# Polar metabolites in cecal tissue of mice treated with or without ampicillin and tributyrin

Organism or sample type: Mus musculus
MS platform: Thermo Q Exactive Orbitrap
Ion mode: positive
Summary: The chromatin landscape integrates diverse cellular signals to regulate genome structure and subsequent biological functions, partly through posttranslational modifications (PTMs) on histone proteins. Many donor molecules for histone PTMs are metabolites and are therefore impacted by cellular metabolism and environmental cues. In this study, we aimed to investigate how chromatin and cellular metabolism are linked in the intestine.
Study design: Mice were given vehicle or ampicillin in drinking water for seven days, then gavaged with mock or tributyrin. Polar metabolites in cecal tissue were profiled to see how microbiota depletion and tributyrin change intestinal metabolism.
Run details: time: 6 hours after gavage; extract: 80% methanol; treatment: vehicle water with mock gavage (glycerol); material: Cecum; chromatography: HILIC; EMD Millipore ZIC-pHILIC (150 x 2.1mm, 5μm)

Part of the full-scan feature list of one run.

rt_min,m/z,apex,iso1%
11.85,84.081,6.4e4,-
11.85,156.065,6.4e4,-
11.85,295.129,5.7e4,-
11.85,102.066,5.6e4,-
11.85,150.058,5.4e4,-
11.85,86.071,5.2e4,-
11.85,187.108,4.1e4,-
11.85,280.139,3.7e4,-
11.85,223.075,3.6e4,-
11.88,208.060,1.1e5,-
11.88,192.123,1.0e5,-
11.88,196.097,9.3e4,-
11.88,160.097,7.5e4,-
11.88,115.123,6.6e4,-
11.88,115.069,6.4e4,-
11.88,172.097,6.4e4,-
11.88,203.015,5.2e4,-
11.88,198.076,4.5e4,-
11.88,89.034,4.0e4,-
11.88,72.044,4.0e4,-
11.91,156.102,1.1e5,-
11.91,218.989,4.5e4,-
11.95,167.049,1.2e5,-
11.98,129.066,3.9e5,-
11.98,114.055,1.2e5,-
11.98,244.191,1.1e5,-
11.98,253.122,9.5e4,-
11.98,135.084,3.8e4,-
12.01,224.113,2.3e5,-
12.01,174.112,9.1e4,-
12.01,338.342,8.5e4,-
12.01,76.039,5.4e4,-
12.01,206.102,5.3e4,-
12.01,138.066,4.8e4,-
12.01,245.150,4.5e4,-
12.01,159.076,4.2e4,-
12.01,131.162,4.1e4,-
12.01,138.055,3.8e4,-
12.01,178.123,3.6e4,-
12.04,226.180,8.7e4,-
